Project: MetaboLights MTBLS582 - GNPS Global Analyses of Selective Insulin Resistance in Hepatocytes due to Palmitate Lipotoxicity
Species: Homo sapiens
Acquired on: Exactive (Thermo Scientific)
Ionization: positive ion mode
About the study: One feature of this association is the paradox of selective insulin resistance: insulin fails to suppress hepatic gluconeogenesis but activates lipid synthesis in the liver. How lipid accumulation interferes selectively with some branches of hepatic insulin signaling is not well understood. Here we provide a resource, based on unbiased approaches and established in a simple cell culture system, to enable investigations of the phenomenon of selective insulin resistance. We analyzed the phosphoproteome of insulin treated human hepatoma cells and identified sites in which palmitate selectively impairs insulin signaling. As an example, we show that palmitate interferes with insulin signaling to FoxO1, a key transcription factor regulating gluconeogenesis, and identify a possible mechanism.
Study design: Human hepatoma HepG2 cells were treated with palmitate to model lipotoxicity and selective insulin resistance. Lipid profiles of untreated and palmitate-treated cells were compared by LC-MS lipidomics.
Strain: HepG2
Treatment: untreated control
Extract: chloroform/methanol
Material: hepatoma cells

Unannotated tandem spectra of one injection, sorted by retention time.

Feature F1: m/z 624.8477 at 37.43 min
[308.2946, 100], [325.3215, 36], [307.3107, 34], [589.5667, 17], [226.9513, 4], [216.9227, 3]

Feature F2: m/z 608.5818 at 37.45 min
[200.9522, 100], [308.2920, 69], [309.2981, 68], [325.3226, 20], [326.3248, 20], [307.3117, 17], [590.5697, 11], [336.9264, 10], [310.3111, 9], [89.0602, 8], [311.3145, 8], [309.3321, 4], [325.2929, 3]

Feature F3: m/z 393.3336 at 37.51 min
[149.0232, 100], [217.0178, 89], [150.0266, 81], [151.0281, 37], [89.0604, 4], [310.2030, 4]

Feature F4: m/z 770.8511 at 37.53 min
[226.9514, 100], [158.9641, 34], [90.9773, 21], [362.9268, 13], [294.9396, 3]

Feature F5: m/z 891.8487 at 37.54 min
[308.2946, 100], [325.3212, 33], [307.3107, 31], [310.3100, 28], [589.5646, 13], [309.3269, 11], [327.3371, 10], [591.5845, 10]

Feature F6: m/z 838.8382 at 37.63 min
[226.9515, 100], [158.9642, 27], [362.9264, 23], [90.9772, 15], [430.9138, 7], [294.9389, 6]

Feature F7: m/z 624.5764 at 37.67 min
[308.2921, 100], [226.9514, 98], [216.9228, 87], [309.2976, 72], [158.9639, 64], [325.2899, 55], [90.9772, 45], [324.2902, 42], [80.9485, 29], [606.5643, 28], [323.3060, 28], [307.3108, 27], [325.3227, 21], [326.3235, 20]

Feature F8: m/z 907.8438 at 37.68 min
[308.2946, 100], [307.3107, 44], [325.3210, 42], [589.5667, 32], [226.9512, 5]

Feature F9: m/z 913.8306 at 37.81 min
[913.8282, 100], [629.5579, 50], [613.5635, 29], [226.9512, 7], [92.1110, 6], [216.9232, 3], [90.9772, 2], [684.9840, 2], [189.8820, 2], [337.0042, 2], [131.0648, 2], [111.9880, 2], [105.0705, 2]

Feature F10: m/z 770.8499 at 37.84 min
[226.9513, 100], [158.9640, 34], [90.9772, 21], [362.9257, 14], [430.9136, 4], [294.9392, 3]

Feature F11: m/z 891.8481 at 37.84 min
[308.2946, 100], [307.3106, 40], [325.3207, 35], [310.3102, 28], [589.5662, 16], [309.3267, 11], [591.5815, 9], [327.3358, 8], [92.1047, 5]

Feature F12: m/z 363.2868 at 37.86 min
[90.9772, 100], [158.9640, 45], [363.2865, 33], [226.9515, 5]

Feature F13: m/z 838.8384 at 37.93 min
[226.9514, 100], [158.9642, 27], [362.9253, 21], [90.9772, 19], [430.9133, 7], [294.9377, 6]

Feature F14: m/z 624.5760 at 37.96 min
[308.2917, 100], [226.9513, 98], [216.9229, 76], [309.2979, 68], [158.9640, 62], [90.9773, 52], [324.2849, 51], [325.2884, 47], [323.3062, 40], [325.3281, 35], [307.3111, 34], [80.9486, 32], [606.5663, 27], [326.3245, 22]

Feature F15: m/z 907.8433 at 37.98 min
[308.2946, 100], [325.3211, 41], [307.3107, 40], [589.5663, 29], [226.9511, 5]

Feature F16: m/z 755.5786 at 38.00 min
[413.2656, 100], [365.3018, 47], [301.1399, 14], [413.3194, 5], [755.5818, 4]

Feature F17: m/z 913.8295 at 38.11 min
[913.8305, 100], [629.5588, 62], [613.5641, 36], [90.9770, 4], [226.9526, 4], [710.6534, 3], [158.9643, 3], [718.7265, 2], [207.8988, 2], [512.2934, 2]

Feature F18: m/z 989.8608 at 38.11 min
[989.8595, 100], [705.5913, 51], [689.5961, 44], [226.9512, 3], [305.1619, 2], [860.1437, 2], [387.3355, 2], [205.9008, 2], [92.1047, 2], [749.6091, 2], [508.6584, 2], [127.1513, 2], [297.7672, 2], [98.9679, 2]

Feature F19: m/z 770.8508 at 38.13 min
[226.9514, 100], [158.9641, 34], [90.9772, 22], [362.9269, 13], [294.9371, 4], [430.9137, 3]

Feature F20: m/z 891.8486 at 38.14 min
[308.2946, 100], [325.3209, 40], [307.3112, 38], [310.3100, 31], [589.5665, 18], [327.3373, 14], [591.5810, 11], [309.3264, 10], [226.9517, 5]

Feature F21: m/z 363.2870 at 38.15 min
[90.9773, 100], [158.9641, 43], [363.2868, 33], [226.9510, 5]

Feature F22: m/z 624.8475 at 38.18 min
[308.2945, 100], [325.3215, 37], [307.3106, 35], [589.5665, 17], [226.9513, 3], [216.9223, 3]

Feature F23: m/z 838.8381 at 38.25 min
[226.9514, 100], [158.9641, 27], [362.9254, 22], [90.9773, 16], [430.9130, 7], [294.9391, 7]

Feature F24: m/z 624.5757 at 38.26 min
[308.2924, 100], [226.9513, 90], [309.2982, 82], [216.9229, 79], [325.2899, 58], [158.9642, 56], [324.2903, 45], [90.9772, 42], [80.9485, 29], [323.3065, 28], [307.3107, 25], [325.3279, 24], [326.3238, 23], [606.5670, 23]

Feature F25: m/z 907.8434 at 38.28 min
[308.2946, 100], [325.3210, 43], [307.3105, 39], [589.5668, 33], [226.9512, 6]

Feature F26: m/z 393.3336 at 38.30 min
[217.0178, 100], [149.0233, 80], [150.0263, 70], [393.3394, 65], [151.0285, 45], [89.0602, 6], [169.0381, 4], [340.3913, 4]

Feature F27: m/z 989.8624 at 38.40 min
[989.8582, 100], [705.5881, 50], [689.5930, 44], [226.9508, 3], [386.2965, 2], [546.4790, 2], [504.8400, 2], [339.0092, 2], [457.3644, 2], [329.1296, 2], [524.9744, 2]

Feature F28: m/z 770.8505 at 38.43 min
[226.9513, 100], [158.9641, 37], [90.9773, 21], [362.9265, 11], [294.9387, 4]

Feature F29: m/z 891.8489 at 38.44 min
[308.2946, 100], [307.3114, 37], [325.3215, 33], [310.3098, 30], [309.3254, 12], [327.3367, 10], [589.5643, 10], [591.5807, 10]

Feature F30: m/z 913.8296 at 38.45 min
[913.8301, 100], [629.5580, 50], [613.5630, 35], [226.9522, 9], [216.9215, 4], [374.0314, 2], [328.2858, 2], [90.9770, 2]

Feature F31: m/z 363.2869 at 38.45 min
[90.9772, 100], [158.9640, 43], [363.2865, 32], [226.9513, 4]

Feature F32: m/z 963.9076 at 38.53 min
[381.3836, 100], [645.6287, 81], [100.1126, 37], [364.3571, 25], [663.5436, 10], [662.5419, 7], [117.1383, 7]

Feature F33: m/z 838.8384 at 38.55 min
[226.9513, 100], [158.9640, 27], [362.9260, 23], [90.9772, 17], [430.9153, 8], [294.9383, 6]

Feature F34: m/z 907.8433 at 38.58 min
[308.2946, 100], [325.3210, 43], [307.3106, 42], [589.5666, 30], [226.9512, 5]

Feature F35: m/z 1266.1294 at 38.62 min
[384.3265, 100], [401.3514, 66], [665.5977, 20], [105.0704, 17], [355.2975, 10], [92.1113, 10], [131.0854, 9], [226.9510, 5], [667.8989, 5], [176.8492, 5], [305.8539, 5]

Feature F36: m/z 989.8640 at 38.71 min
[989.8588, 100], [705.5892, 46], [689.5924, 42], [863.4720, 2], [208.9646, 2], [701.2845, 2]

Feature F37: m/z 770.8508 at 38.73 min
[226.9513, 100], [158.9640, 34], [90.9772, 24], [362.9265, 11], [294.9384, 4]

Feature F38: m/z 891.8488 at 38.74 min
[308.2946, 100], [307.3109, 42], [325.3206, 41], [310.3100, 35], [589.5654, 16], [309.3262, 14], [327.3367, 11], [591.5818, 9], [92.1046, 3]

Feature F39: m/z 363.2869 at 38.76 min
[90.9772, 100], [158.9641, 45], [363.2867, 34], [226.9508, 4]

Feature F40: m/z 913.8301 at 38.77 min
[913.8289, 100], [629.5583, 49], [613.5645, 32], [226.9518, 8], [670.2592, 3], [258.7987, 2], [216.9240, 2], [521.2174, 2], [243.9437, 2], [527.5143, 2], [521.7481, 2], [172.1677, 2], [92.1052, 2], [84.0461, 2]

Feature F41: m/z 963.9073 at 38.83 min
[381.3835, 100], [645.6279, 81], [100.1125, 33], [364.3573, 23], [663.5436, 11], [662.5427, 7], [117.1392, 4]

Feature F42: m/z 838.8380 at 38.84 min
[226.9513, 100], [158.9640, 24], [362.9258, 21], [90.9772, 17], [430.9137, 7], [294.9391, 6]

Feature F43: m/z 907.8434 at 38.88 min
[308.2946, 100], [307.3106, 46], [325.3212, 42], [589.5665, 34], [226.9515, 6]

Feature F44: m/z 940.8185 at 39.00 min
[226.9514, 100], [90.9772, 35], [158.9641, 35], [362.9260, 27], [430.9131, 27], [604.5397, 15], [498.9055, 9], [566.8881, 7], [603.5355, 5], [294.9392, 5]

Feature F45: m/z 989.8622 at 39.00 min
[989.8608, 100], [689.5952, 51], [705.5884, 50], [563.4792, 2], [171.9371, 2], [374.3895, 2]

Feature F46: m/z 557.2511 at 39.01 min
[557.2507, 100], [216.9223, 19], [226.9511, 18], [90.9774, 16], [158.9641, 13], [80.9484, 9], [89.0603, 5], [367.1263, 2], [383.1261, 2], [502.4914, 2], [131.9181, 1], [170.8826, 1]

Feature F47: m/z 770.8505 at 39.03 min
[226.9514, 100], [158.9640, 35], [90.9772, 24], [362.9258, 13], [430.9125, 4], [294.9384, 4]

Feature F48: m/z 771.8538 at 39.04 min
[226.9513, 100], [158.9641, 41], [90.9772, 30], [227.9547, 28], [362.9261, 14], [159.9672, 8], [363.9286, 6], [430.9139, 4]

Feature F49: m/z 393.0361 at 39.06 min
[217.0180, 100], [393.0363, 19], [149.0233, 13], [150.0267, 9], [324.9368, 5], [350.9894, 4], [89.0602, 4]

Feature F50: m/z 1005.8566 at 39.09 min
[1005.8567, 100], [705.5890, 92], [226.9523, 11], [90.9772, 8], [550.5228, 6], [288.9200, 6], [548.1782, 6], [385.1791, 6], [198.9942, 5]

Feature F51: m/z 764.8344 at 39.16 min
[288.9217, 100], [220.9347, 29], [90.9771, 19], [158.9637, 4], [424.8958, 4], [226.9511, 4], [92.1047, 3], [356.9074, 3]

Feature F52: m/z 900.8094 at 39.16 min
[288.9216, 100], [220.9345, 18], [90.9772, 16], [424.8948, 16], [356.9093, 12], [158.9639, 4], [573.0875, 4], [92.1042, 4], [129.9344, 4], [594.9655, 4], [247.3130, 3], [647.8303, 3], [553.0032, 3]

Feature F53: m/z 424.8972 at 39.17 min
[90.9772, 100], [220.9344, 100], [288.9215, 24]

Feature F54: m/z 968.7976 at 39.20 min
[288.9220, 100], [424.8954, 31], [90.9774, 21], [220.9342, 14], [226.9502, 7], [808.6152, 7], [356.9128, 6], [112.8408, 6], [84.8707, 5]

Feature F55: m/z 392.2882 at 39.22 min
[149.0233, 100], [150.0266, 51], [217.0179, 40], [167.0338, 7], [168.0367, 5]

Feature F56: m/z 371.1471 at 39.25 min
[195.0360, 100], [116.9682, 48], [371.1463, 30], [268.9497, 9], [310.9965, 8], [184.8558, 6], [329.0083, 5], [152.9890, 4]

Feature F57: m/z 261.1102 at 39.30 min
[261.1084, 100], [149.0232, 79], [217.0175, 15], [121.0285, 4], [107.9781, 3], [222.2583, 3]

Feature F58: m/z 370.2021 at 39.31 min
[370.2007, 100], [195.0360, 18], [328.1535, 13], [116.9678, 7], [92.1054, 5], [89.0607, 4], [362.2433, 4], [212.1865, 3], [360.1555, 3], [126.0923, 3], [80.0550, 3]

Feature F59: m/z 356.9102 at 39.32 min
[90.9773, 100], [220.9346, 75], [151.0630, 30], [110.0601, 14], [288.9254, 5], [178.0973, 5]

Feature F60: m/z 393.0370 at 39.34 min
[217.0179, 100], [149.0232, 20], [393.0350, 20], [150.0267, 10], [324.9377, 6], [151.0280, 4]

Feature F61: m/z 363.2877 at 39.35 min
[90.9772, 100], [363.2881, 57], [158.9642, 40], [164.9200, 30], [199.9572, 5], [84.0444, 5], [197.1879, 5], [226.9506, 5], [144.8803, 4], [103.0103, 4], [96.1091, 4], [125.0623, 4]

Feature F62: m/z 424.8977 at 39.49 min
[90.9772, 100], [220.9345, 76], [288.9214, 18], [254.8870, 3]

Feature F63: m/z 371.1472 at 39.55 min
[195.0360, 100], [116.9682, 56], [371.1463, 25], [268.9496, 12], [310.9978, 8], [329.0082, 7], [184.8562, 6], [152.9891, 4], [89.0603, 3]

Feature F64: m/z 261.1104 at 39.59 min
[261.1088, 100], [149.0233, 85], [217.0180, 16], [121.0289, 5]

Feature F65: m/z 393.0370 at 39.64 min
[217.0179, 100], [149.0233, 39], [150.0264, 27], [393.0356, 21], [151.0286, 10], [324.9365, 6]

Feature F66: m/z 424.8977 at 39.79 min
[90.9772, 100], [220.9347, 94], [288.9210, 27], [398.2464, 5], [92.1113, 5], [224.9565, 5], [101.0608, 4], [148.8631, 4], [130.0124, 3]

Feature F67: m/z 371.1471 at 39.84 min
[195.0361, 100], [116.9683, 41], [371.1460, 31], [89.0602, 9], [268.9499, 8], [310.9954, 6], [133.0858, 3], [184.8564, 3]

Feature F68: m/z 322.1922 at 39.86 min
[160.1122, 100], [136.0756, 66], [322.1904, 48], [199.1694, 25], [277.1887, 13], [172.9466, 6], [175.0011, 6]

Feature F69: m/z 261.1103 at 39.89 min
[149.0232, 100], [261.1091, 71], [217.0173, 12]

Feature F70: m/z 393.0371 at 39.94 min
[217.0180, 100], [149.0233, 42], [150.0265, 33], [393.0352, 19], [151.0283, 8], [324.9378, 5]

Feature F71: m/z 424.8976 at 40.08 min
[90.9773, 100], [220.9345, 73], [288.9222, 18], [85.1016, 5], [345.2104, 4], [231.8410, 3]

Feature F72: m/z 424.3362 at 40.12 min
[220.9346, 100], [90.9772, 76], [89.0605, 20], [288.9222, 10], [133.0645, 6], [101.9172, 5], [129.9308, 4]

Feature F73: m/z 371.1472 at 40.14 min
[195.0360, 100], [116.9681, 59], [371.1461, 46], [89.0602, 15], [310.9953, 10], [268.9490, 10], [329.0074, 5], [184.8561, 4], [133.0856, 4]

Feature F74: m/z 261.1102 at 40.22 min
[149.0233, 100], [261.1092, 81], [167.0329, 3], [121.0288, 3], [217.0175, 3]

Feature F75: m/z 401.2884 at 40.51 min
[401.2875, 100], [89.0603, 17], [133.0863, 15], [322.3694, 4], [177.1111, 4]

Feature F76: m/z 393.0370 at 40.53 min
[217.0181, 100], [149.0232, 73], [150.0267, 41], [393.0373, 22], [151.0285, 15], [89.0602, 8], [324.9362, 8], [133.0858, 3]

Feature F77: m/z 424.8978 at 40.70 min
[90.9772, 100], [220.9347, 90], [288.9206, 20], [89.0603, 7], [241.9522, 5]

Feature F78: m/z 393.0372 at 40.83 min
[217.0181, 100], [149.0233, 79], [150.0267, 49], [393.0370, 21], [151.0284, 11], [324.9357, 5], [89.0602, 5], [167.0337, 3], [199.1701, 3]

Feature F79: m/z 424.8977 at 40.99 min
[220.9345, 100], [90.9773, 92], [288.9236, 16], [237.8255, 5], [384.6898, 5], [90.0569, 4], [272.1701, 4], [134.9093, 4], [178.1324, 4], [158.1526, 3]

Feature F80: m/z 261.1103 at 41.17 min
[261.1095, 100], [149.0234, 94], [217.0173, 4], [121.0292, 4], [89.0603, 3], [167.0347, 3], [174.0672, 3]

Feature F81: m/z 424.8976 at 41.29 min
[90.9773, 100], [220.9344, 82], [89.0602, 16], [288.9217, 15], [291.2812, 5], [202.0924, 4], [151.1898, 4], [277.3482, 4], [142.1878, 4], [198.8723, 4]

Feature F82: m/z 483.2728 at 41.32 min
[483.2736, 100], [220.9345, 12], [288.9220, 11], [90.9770, 10], [278.8937, 8], [117.9402, 6]

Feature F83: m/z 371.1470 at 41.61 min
[371.1462, 100], [195.0358, 61], [116.9682, 36], [89.0604, 25], [92.1050, 8], [133.0858, 8], [268.2643, 6], [175.9191, 4], [179.8866, 4], [213.8384, 4]

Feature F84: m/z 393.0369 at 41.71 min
[217.0180, 100], [149.0235, 75], [150.0268, 46], [393.0385, 20], [151.0283, 13], [89.0604, 5], [199.1691, 5], [324.9370, 4], [168.0381, 4], [167.0339, 3], [133.0858, 3]

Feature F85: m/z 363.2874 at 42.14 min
[90.9773, 100], [363.2883, 51], [158.9640, 39], [164.9200, 32], [89.0602, 26], [80.9484, 8], [296.3015, 6], [206.8178, 6], [156.1791, 6]

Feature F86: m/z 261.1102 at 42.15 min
[149.0233, 100], [261.1092, 82], [85.1019, 13], [89.0603, 5], [121.0288, 4], [206.0740, 3], [217.0175, 3]

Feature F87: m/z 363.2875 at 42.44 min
[90.9772, 100], [363.2881, 54], [158.9642, 31], [89.0603, 26], [164.9205, 20], [294.8776, 8], [133.0854, 7], [127.8348, 6]

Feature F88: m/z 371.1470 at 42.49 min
[371.1463, 100], [195.0358, 57], [89.0604, 30], [116.9684, 28], [133.0858, 9], [92.1052, 5], [282.2819, 5], [184.8558, 5], [218.0667, 5], [310.9970, 4], [89.8783, 4]

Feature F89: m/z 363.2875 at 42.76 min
[90.9772, 100], [363.2889, 66], [158.9641, 42], [164.9202, 37], [89.0603, 28], [318.2922, 8], [238.9478, 7]

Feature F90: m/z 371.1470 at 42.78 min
[371.1459, 100], [195.0359, 41], [116.9685, 28], [89.0603, 27], [92.1122, 7], [133.0856, 6], [268.9498, 5], [352.2269, 4], [353.7106, 4]

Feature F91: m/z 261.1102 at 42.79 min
[149.0233, 100], [261.1090, 77], [85.1020, 6], [121.0286, 4], [107.0707, 4], [89.0608, 4], [194.2055, 3]
